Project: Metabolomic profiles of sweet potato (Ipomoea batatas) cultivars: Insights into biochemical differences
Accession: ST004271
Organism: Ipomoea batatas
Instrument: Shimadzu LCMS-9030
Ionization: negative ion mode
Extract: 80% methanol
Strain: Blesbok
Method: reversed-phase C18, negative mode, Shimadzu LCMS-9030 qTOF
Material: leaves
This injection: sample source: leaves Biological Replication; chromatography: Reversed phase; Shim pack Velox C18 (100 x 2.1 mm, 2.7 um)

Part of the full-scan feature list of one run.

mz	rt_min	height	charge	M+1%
703.2283	6.29	3.1e3	-	-
676.5069	6.29	1.4e3	-	-
711.5197	6.29	1.1e3	-	-
712.4701	6.29	1.0e3	-	-
722.1277	6.30	2.1e3	-	-
675.5286	6.30	2.0e3	-	-
704.2304	6.30	1.8e3	-	-
721.2269	6.30	1.1e3	-	-
790.1766	6.31	2.4e3	-	-
753.2194	6.31	1.2e3	-	-
295.2278	6.31	3.1e3	-	-
722.2525	6.31	1.5e3	-	-
847.3127	6.31	9.6e2	-	-
271.2285	6.31	9.1e2	-	-
789.1745	6.32	2.8e3	-	-
293.2127	6.32	9.5e2	-	-
713.4893	6.33	1.1e3	-	-
351.2179	6.33	9.9e2	-	-
793.4319	6.33	1.1e3	-	-
807.5151	6.33	9.3e2	-	-
724.2380	6.33	1.1e3	-	-
675.5086	6.34	2.3e3	-	-
675.5478	6.34	1.0e3	-	-
780.3285	6.34	1.6e3	-	-
721.8977	6.34	1.3e3	-	-
724.0010	6.34	1.1e3	-	-
793.4713	6.34	8.8e2	-	-
722.0041	6.34	2.8e3	-	-
722.8132	6.34	1.8e3	3	198
724.1047	6.34	1.0e3	-	-
724.2680	6.34	9.5e2	-	-
808.5072	6.34	9.0e2	-	-
724.4546	6.34	8.7e2	1	64
711.4644	6.34	8.6e2	-	-
721.7674	6.35	1.6e3	-	-
721.7139	6.35	1.5e3	-	-
712.4711	6.35	1.2e3	-	-
789.4923	6.35	1.0e3	-	-
722.0930	6.35	2.2e3	-	-
722.9063	6.35	1.9e3	-	-
721.5109	6.35	2.6e3	-	-
723.4986	6.35	2.3e3	-	-
721.9683	6.35	2.0e3	-	-
721.6540	6.35	1.1e3	-	-
858.3456	6.36	1.7e3	-	-
676.5378	6.36	1.0e3	-	-
723.1360	6.36	3.3e3	-	-
722.6219	6.36	2.0e3	-	-
713.4762	6.36	1.6e3	-	-
721.2382	6.36	1.3e3	2	141
758.3471	6.36	1.3e3	-	-
721.3009	6.36	9.0e2	-	-
809.4698	6.36	1.4e3	-	-
395.2445	6.36	1.1e3	-	-
712.4581	6.36	1.0e3	-	-
793.4511	6.37	1.4e3	-	-
724.8320	6.37	1.1e3	2	55
724.9888	6.37	8.7e2	3	68
721.7983	6.37	1.9e3	2	110
676.5114	6.37	1.3e3	-	-
724.2383	6.37	1.1e3	-	-
723.9720	6.37	9.0e2	-	-
723.3238	6.38	2.1e3	-	-
445.2600	6.38	1.9e3	1	28
721.8542	6.38	1.6e3	-	-
767.2570	6.38	1.1e3	-	-
722.1519	6.38	2.1e3	-	-
807.4550	6.39	1.4e3	-	-
717.2433	6.39	1.3e3	-	-
477.2859	6.39	1.3e3	-	-
723.5095	6.40	1.8e3	-	-
722.1180	6.40	1.6e3	-	-
861.2852	6.40	1.1e3	-	-
718.2468	6.40	9.9e2	-	-
563.2542	6.41	1.7e3	-	-
439.2706	6.41	9.6e2	-	-
786.2305	6.41	8.7e2	-	-
736.2414	6.41	3.0e3	-	-
805.1700	6.41	2.2e3	1	70
722.0996	6.41	1.5e3	-	-
722.1695	6.41	1.1e3	-	-
724.2092	6.42	2.0e3	1	65
833.1635	6.42	1.5e3	-	-
834.1663	6.42	1.4e3	1	63
591.2590	6.42	1.0e3	-	-
803.1879	6.42	9.7e2	-	-
391.2607	6.42	8.9e2	-	-
722.2308	6.43	2.3e3	-	-
722.0181	6.43	1.7e3	-	-
721.9506	6.43	1.5e3	-	-
817.1909	6.43	1.4e3	-	-
447.2754	6.43	1.2e3	-	-
722.6471	6.43	1.3e3	-	-
627.2125	6.44	9.0e2	-	-
551.2557	6.44	9.4e2	-	-
801.2255	6.45	1.1e3	1	70
722.5941	6.45	1.0e3	-	-
301.1662	6.45	2.3e3	1	23
337.1433	6.46	3.1e3	1	28
559.4594	6.46	2.3e3	-	-
405.2764	6.47	8.5e2	-	-
559.5625	6.47	1.9e3	-	-
721.5076	6.47	1.5e3	-	-
685.2873	6.48	8.3e2	-	-
561.2210	6.48	1.3e3	-	-
643.2528	6.48	1.0e3	-	-
561.0056	6.49	3.2e3	1	48
560.8685	6.49	3.2e3	3	54
560.8926	6.49	3.0e3	-	-
560.9763	6.49	2.6e3	2	81
559.6639	6.49	2.6e3	-	-
561.4285	6.49	2.0e3	-	-
611.2388	6.49	1.0e3	-	-
559.6932	6.49	3.3e3	-	-
560.2467	6.49	2.9e3	2	92
603.3394	6.49	2.1e3	-	-
266.1519	6.49	1.6e3	-	-
550.3994	6.49	1.4e3	-	-
560.3986	6.49	1.3e3	-	-
562.1414	6.49	9.2e2	-	-
559.5290	6.49	2.7e3	-	-
615.2359	6.49	2.5e3	-	-
560.7815	6.49	2.0e3	-	-
561.8738	6.49	1.4e3	-	-
560.9218	6.50	3.1e3	-	-
559.8751	6.50	2.7e3	-	-
277.1486	6.50	2.0e3	-	-
559.7249	6.50	2.0e3	3	131
561.5181	6.50	1.7e3	-	-
253.0931	6.50	1.2e3	-	-
562.0943	6.50	9.2e2	-	-
560.7229	6.50	2.8e3	1	34
560.6422	6.50	2.3e3	-	-
561.8966	6.50	1.4e3	-	-
562.0372	6.50	1.4e3	2	84
560.2787	6.50	2.7e3	-	-
562.0678	6.50	1.8e3	-	-
561.9476	6.50	1.3e3	-	-
625.2991	6.50	1.1e3	-	-
560.1946	6.51	3.0e3	2	47
560.8737	6.51	2.6e3	-	-
561.0689	6.51	2.4e3	3	79
561.1068	6.51	2.4e3	1	45
560.2254	6.51	2.3e3	3	122
278.2207	6.51	2.2e3	-	-
497.2530	6.51	1.6e3	-	-
560.6692	6.51	1.6e3	-	-
551.4366	6.51	1.1e3	1	48
561.7801	6.51	8.7e2	3	124
560.1660	6.51	3.2e3	3	89
560.0041	6.51	2.7e3	2	107
560.8096	6.51	2.6e3	3	75
561.9768	6.51	1.6e3	1	55
551.4032	6.51	1.5e3	-	-
661.2388	6.51	1.0e3	-	-
561.8132	6.51	1.0e3	-	-
559.7809	6.52	2.7e3	3	144
560.5870	6.52	2.3e3	-	-
779.4658	6.52	1.9e3	-	-
559.7437	6.52	1.6e3	-	-
277.1513	6.52	1.6e3	-	-
561.5827	6.52	1.4e3	-	-
563.0140	6.52	8.5e2	-	-
561.4528	6.52	2.9e3	-	-
560.6124	6.52	2.3e3	3	131
561.5508	6.52	1.4e3	-	-
561.2579	6.52	1.4e3	-	-
561.8457	6.52	1.4e3	-	-
550.4424	6.52	1.3e3	-	-
562.4989	6.52	1.3e3	-	-
562.9511	6.52	1.1e3	-	-
553.2891	6.52	2.5e3	1	46
560.4208	6.53	2.7e3	-	-
780.4697	6.53	8.9e2	-	-
604.3433	6.53	8.9e2	-	-
542.2509	6.53	1.4e3	-	-
559.8996	6.53	2.8e3	-	-
561.9247	6.53	2.2e3	-	-
739.2252	6.53	1.5e3	-	-
561.1714	6.53	1.3e3	-	-
561.7529	6.53	8.5e2	-	-
563.2633	6.53	8.4e2	-	-
560.0834	6.54	2.7e3	-	-
559.6649	6.54	2.1e3	-	-
559.9706	6.54	1.0e3	-	-
513.4254	6.54	9.9e2	-	-
562.5314	6.54	8.6e2	-	-
560.8700	6.54	2.8e3	-	-
562.9119	6.54	1.0e3	-	-
690.2358	6.56	1.3e3	-	-
773.3742	6.56	1.2e3	-	-
797.3166	6.56	1.1e3	-	-
783.2327	6.56	8.8e2	-	-
724.5664	6.56	1.3e3	-	-
724.5139	6.56	1.3e3	-	-
792.3739	6.56	2.0e3	-	-
724.5487	6.56	1.3e3	-	-
550.4169	6.56	8.2e2	-	-
634.2466	6.57	2.5e3	-	-
777.3003	6.57	1.2e3	-	-
